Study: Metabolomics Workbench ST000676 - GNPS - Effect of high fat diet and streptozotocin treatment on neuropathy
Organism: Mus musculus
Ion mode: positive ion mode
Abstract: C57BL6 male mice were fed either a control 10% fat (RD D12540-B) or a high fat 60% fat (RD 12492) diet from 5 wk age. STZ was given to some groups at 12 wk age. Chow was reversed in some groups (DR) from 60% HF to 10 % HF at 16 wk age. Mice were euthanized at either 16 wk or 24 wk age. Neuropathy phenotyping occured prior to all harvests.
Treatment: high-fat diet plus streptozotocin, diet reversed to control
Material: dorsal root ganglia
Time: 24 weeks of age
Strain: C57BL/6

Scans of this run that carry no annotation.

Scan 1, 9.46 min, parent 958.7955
(184.0719 8)
(663.4496 5)
(680.4797 3)
(680.6284 7)
(851.5272 3)
(900.7468 100)

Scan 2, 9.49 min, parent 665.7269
(88.1129 10)
(284.2935 5)
(340.3609 4)
(440.1982 5)
(480.5578 13)
(496.2680 5)
(497.2780 14)
(552.3307 3)
(553.3185 3)
(553.3334 8)
(564.6134 6)
(578.6226 100)
(607.6501 10)
(608.3976 4)
(609.3827 3)
(609.4041 11)
(630.5344 6)
(630.5541 3)
(648.6568 9)

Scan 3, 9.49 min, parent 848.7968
(184.0734 1)
(480.5518 3)
(481.5515 1)
(549.4793 1)
(577.5156 1)
(592.5014 1)
(661.5956 1)
(661.6227 1)
(662.6202 3)
(663.6204 17)
(761.5596 1)
(761.5947 2)
(788.6975 1)
(848.7958 100)

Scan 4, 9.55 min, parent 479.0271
(88.1121 100)
(89.1153 17)
(268.3120 6)

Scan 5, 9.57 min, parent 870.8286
(480.5504 100)
(592.6389 23)
(870.8198 9)

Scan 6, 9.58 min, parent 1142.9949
(480.5492 100)
(1142.9993 72)

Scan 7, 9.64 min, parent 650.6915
(59.0625 11)
(592.6383 77)
(650.6931 100)

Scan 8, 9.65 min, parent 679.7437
(88.1131 10)
(592.6400 100)
(679.7447 44)

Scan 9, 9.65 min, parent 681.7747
(88.1124 7)
(495.2589 3)
(496.2660 10)
(552.3290 18)
(593.6422 21)
(594.6434 80)
(608.3969 31)
(664.4580 100)

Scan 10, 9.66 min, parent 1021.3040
(239.2363 12)
(264.2691 20)
(265.2785 3)
(383.2808 8)
(401.2858 8)
(402.2973 3)
(429.3041 4)
(574.5747 6)
(576.5643 8)
(576.5836 5)
(577.5894 4)
(602.5869 25)
(603.5890 16)
(604.6023 8)
(620.5860 7)
(621.6241 3)
(630.5950 4)
(1002.8189 3)
(1002.8729 43)
(1003.8765 56)
(1018.5814 5)
(1021.3115 100)

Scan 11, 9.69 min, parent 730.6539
(339.2898 100)
(340.3950 9)
(392.2946 46)
(462.3347 6)
(572.5996 9)
(589.5599 29)
(632.6208 10)
(643.6402 10)

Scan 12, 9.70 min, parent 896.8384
(207.9980 14)
(506.5659 100)
(689.6457 12)
(711.6294 8)
(809.6006 6)
(820.7645 20)
(896.8250 53)

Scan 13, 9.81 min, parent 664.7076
(59.0620 3)
(284.2921 5)
(340.3498 2)
(384.1457 2)
(440.2058 7)
(495.2692 7)
(496.2693 17)
(551.3372 3)
(552.3370 16)
(606.6556 50)
(607.4097 2)
(608.3934 25)
(629.5287 4)
(629.5659 2)
(629.6501 2)
(646.6122 5)
(646.6563 2)
(647.6664 4)
(664.7052 100)

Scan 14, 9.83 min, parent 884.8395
(494.5646 100)
(606.6562 4)
(824.6959 5)
(849.7918 6)

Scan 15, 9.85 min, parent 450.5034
(59.0625 18)
(60.0636 2)
(60.0806 1)
(88.1167 1)
(149.0239 1)
(340.3932 2)
(340.4072 1)
(391.2724 3)
(409.3139 1)
(433.2495 3)
(450.5023 100)

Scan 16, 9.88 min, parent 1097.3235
(1061.8960 8)
(1062.9225 7)
(1070.8600 5)
(1070.8993 19)
(1079.9066 5)
(1080.9440 4)
(1094.4089 5)
(1097.3289 100)

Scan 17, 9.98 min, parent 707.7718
(88.1138 6)
(508.5731 8)
(508.6023 4)
(509.5831 19)
(510.5686 6)
(606.6443 9)
(620.6716 100)
(707.7652 74)

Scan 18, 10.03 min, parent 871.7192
(261.2212 5)
(571.4713 19)
(572.4750 35)
(573.4879 53)
(574.4914 100)
(575.5030 38)
(576.5067 67)
(597.4884 22)
(598.4919 48)
(599.5032 35)
(600.5069 73)
(601.5180 6)
(602.5231 13)
(836.7206 13)
(854.7330 87)
(868.9794 4)

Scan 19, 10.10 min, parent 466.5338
(127.1096 1)
(284.3307 1)
(300.3254 10)
(312.3716 1)
(338.3765 1)
(340.3883 2)
(342.3733 1)
(356.3879 18)
(357.9886 1)
(449.3810 1)
(465.0289 1)
(466.5313 100)

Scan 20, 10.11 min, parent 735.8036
(184.0721 9)
(284.2927 13)
(634.6883 23)
(648.7021 100)
(677.7199 4)
(717.7614 5)
(717.7883 3)

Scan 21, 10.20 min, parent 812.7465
(534.5988 100)
(627.5396 3)
(632.6295 8)
(794.6818 5)

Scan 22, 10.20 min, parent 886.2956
(580.8329 4)
(581.8368 51)
(582.8411 5)
(612.8820 2)
(613.8900 30)
(614.9075 3)
(886.2988 100)

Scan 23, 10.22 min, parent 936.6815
(829.6595 2)
(849.7981 3)
(851.7186 4)
(878.7281 57)
(919.7716 2)
(936.6867 100)

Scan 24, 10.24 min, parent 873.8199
(261.2217 3)
(263.2376 4)
(573.4888 40)
(574.4921 71)
(575.5043 61)
(576.5070 100)
(577.5195 16)
(578.5231 31)
(599.5045 38)
(600.5080 76)
(601.5197 28)
(602.5230 59)
(603.5355 3)
(604.5386 6)
(838.7357 9)
(856.7493 63)
(870.9821 4)

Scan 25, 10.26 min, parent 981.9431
(100.1116 4)
(101.1096 3)
(602.5162 7)
(603.5273 4)
(699.4918 4)
(820.7684 100)
(834.7707 6)
(834.8032 7)
(848.7877 4)
(865.7045 4)
(876.8253 31)
(876.8538 14)
(876.8965 5)
(905.8571 5)
(921.7103 7)
(946.7995 9)

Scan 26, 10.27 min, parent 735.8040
(88.1121 7)
(184.0742 3)
(648.7013 100)
(735.8015 56)

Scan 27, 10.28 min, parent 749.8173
(102.1275 17)
(284.2974 5)
(340.3601 10)
(630.5377 3)
(634.5939 3)
(648.7064 100)
(662.7200 77)
(676.7501 4)
(691.7473 8)
(732.7667 6)
(749.8236 76)

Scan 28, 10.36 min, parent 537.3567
(284.3315 100)
(285.3347 59)
(534.9044 16)

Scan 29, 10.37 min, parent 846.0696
(184.0713 23)
(185.0764 3)
(221.0526 6)
(536.6119 73)
(536.6314 15)
(537.5840 6)
(537.6135 6)
(538.6088 14)
(549.4836 12)
(573.4809 45)
(574.4857 6)
(575.5015 38)
(601.5396 6)
(660.6146 3)
(661.5818 16)
(661.6166 100)
(827.8659 21)

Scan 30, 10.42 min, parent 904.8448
(601.5179 10)
(602.5183 29)
(603.5252 78)
(604.5295 100)
(605.5346 83)
(606.5436 43)
(607.5463 25)
(887.7859 28)

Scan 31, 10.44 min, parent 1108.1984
(536.6120 72)
(1090.0092 2)
(1108.1908 100)

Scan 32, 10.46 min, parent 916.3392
(610.8734 6)
(611.8796 56)
(612.8868 51)
(613.8921 22)
(614.8954 3)
(916.3411 100)

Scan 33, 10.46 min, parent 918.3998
(612.8878 19)
(613.8928 100)
(614.8991 19)

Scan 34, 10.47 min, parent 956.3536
(59.0631 5)
(576.4871 2)
(611.5528 2)
(673.5071 3)
(674.5045 2)
(956.3624 100)

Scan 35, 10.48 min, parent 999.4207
(88.1169 11)
(102.1288 26)
(537.6121 22)
(613.8586 23)
(613.9076 35)
(879.7352 14)
(905.7496 21)
(931.7653 36)
(931.7907 29)
(939.5695 7)
(999.4303 100)

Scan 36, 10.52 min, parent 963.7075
(536.6230 5)
(685.4329 18)
(881.7594 91)
(894.7646 4)
(903.3393 10)
(903.3804 5)
(905.7561 100)
(919.7427 7)
(928.7578 5)

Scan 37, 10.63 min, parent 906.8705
(602.5245 4)
(603.5267 13)
(604.5370 35)
(605.5416 78)
(606.5441 100)
(607.5482 67)
(608.5579 7)
(609.5657 7)
(889.8087 12)

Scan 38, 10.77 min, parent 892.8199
(295.0634 5)
(323.0965 19)
(564.6459 22)
(565.6525 9)
(566.6498 10)
(575.3865 33)
(577.5172 14)
(578.5209 13)
(579.5435 5)
(591.5339 15)
(592.5418 40)
(593.5406 49)
(604.5387 12)
(605.5475 21)
(607.5614 5)
(618.5598 22)
(619.5590 22)
(815.6407 7)
(827.6678 99)
(845.6680 11)
(857.7085 100)
(875.7263 23)

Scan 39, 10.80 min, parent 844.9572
(184.0726 3)
(564.6431 8)
(565.6469 27)
(566.6511 30)
(659.6022 1)
(844.9584 100)

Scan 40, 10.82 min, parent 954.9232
(564.6442 100)
(633.5811 8)
(653.5502 4)
(655.5673 4)
(872.7780 5)
(937.8218 5)

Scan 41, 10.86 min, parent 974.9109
(88.1129 6)
(356.3862 3)
(357.3888 3)
(580.5397 2)
(590.6542 1)
(603.5264 2)
(868.8088 1)
(871.7894 2)
(872.7474 2)
(872.7812 8)
(873.7772 33)
(873.8425 2)
(889.7718 3)
(916.7909 1)
(974.8967 100)

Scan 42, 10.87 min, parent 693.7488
(301.1418 7)
(338.3767 85)
(340.3997 12)
(369.3487 6)
(370.3568 7)
(413.2624 7)
(414.2661 14)
(414.2892 5)
(415.2633 10)
(415.2762 4)
(564.6410 22)
(578.5179 26)
(578.5372 8)
(646.6714 9)
(693.7536 100)

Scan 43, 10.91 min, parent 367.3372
(88.1130 100)
(89.1159 34)
(322.3109 3)

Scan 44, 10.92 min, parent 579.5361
(301.1415 100)
(579.5351 27)

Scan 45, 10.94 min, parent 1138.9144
(339.2800 2)
(459.2458 4)
(502.2914 39)
(752.5598 29)
(1138.9011 100)

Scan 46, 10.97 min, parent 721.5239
(59.0617 26)
(296.2940 9)
(369.3462 12)
(370.3584 7)
(397.2767 28)
(451.2206 21)
(452.4797 8)
(579.5347 9)
(580.5463 41)
(590.6539 27)
(590.6808 12)
(606.5569 100)
(674.7043 9)
(675.7535 7)
(703.7396 13)

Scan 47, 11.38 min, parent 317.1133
(88.1142 4)
(135.0858 2)
(213.0038 1)
(219.0896 4)
(238.8842 4)
(256.9558 8)
(257.1335 3)
(282.2619 2)
(300.2553 2)
(317.1176 100)

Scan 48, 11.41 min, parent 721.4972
(59.0617 12)
(397.2830 22)
(451.2165 15)
(580.5080 7)
(580.5480 9)
(606.5511 48)
(606.5779 23)
(620.6801 14)
(620.7139 100)
(623.5167 11)
(703.7308 8)
(703.7599 20)
(704.5237 8)
(719.1674 6)

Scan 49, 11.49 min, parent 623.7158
(282.3181 3)
(300.3252 100)
(301.3285 82)
(329.3629 4)
(338.3765 18)
(339.3831 19)
(493.5486 6)
(535.5938 3)

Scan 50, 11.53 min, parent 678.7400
(89.0599 1)
(133.0838 1)
(165.0887 1)
(177.1139 1)
(188.2023 1)
(247.2045 1)
(254.2858 1)
(256.2979 1)
(272.2914 2)
(282.3142 1)
(291.2314 2)
(535.3160 1)
(563.5401 1)
(580.5297 4)
(661.4561 10)
(661.6971 1)
(676.5889 1)
(678.7479 100)

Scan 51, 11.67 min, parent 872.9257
(184.0733 60)
(573.4877 8)
(575.5057 13)
(593.6762 5)
(594.6842 7)
(601.5244 9)
(687.6316 82)
(814.8781 100)

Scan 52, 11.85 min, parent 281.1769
(121.0277 4)
(122.0320 3)
(123.0342 3)
(149.0227 58)
(150.0263 83)
(151.0280 100)
(205.0860 4)
(206.0886 8)
(207.0917 18)

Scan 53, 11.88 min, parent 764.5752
(102.1274 8)
(184.0771 1)
(579.5368 7)
(607.3899 1)
(623.4966 3)
(663.4349 1)
(663.4671 2)
(704.8630 1)
(728.7657 1)
(762.2714 1)
(764.5755 100)

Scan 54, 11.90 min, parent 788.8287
(184.0725 11)
(492.5560 1)
(520.5474 4)
(548.5774 2)
(603.5365 11)
(786.3141 1)
(788.8250 100)

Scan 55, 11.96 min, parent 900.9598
(601.5193 15)
(603.5336 7)
(842.9022 100)
(900.9682 66)

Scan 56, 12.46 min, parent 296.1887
(121.0280 3)
(149.0228 100)
(205.0856 18)
(279.1593 20)

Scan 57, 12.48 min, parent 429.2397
(59.0634 2)
(88.1119 1)
(102.1292 1)
(105.0281 1)
(179.0912 1)
(226.9974 1)
(248.9798 1)
(295.1932 3)
(301.1548 2)
(314.2641 1)
(324.9321 1)
(324.9738 1)
(324.9894 1)
(368.8778 2)
(368.9792 2)
(369.1497 1)
(369.2062 1)
(371.1642 8)
(383.3321 16)
(384.9455 1)
(385.0175 1)
(429.2422 100)
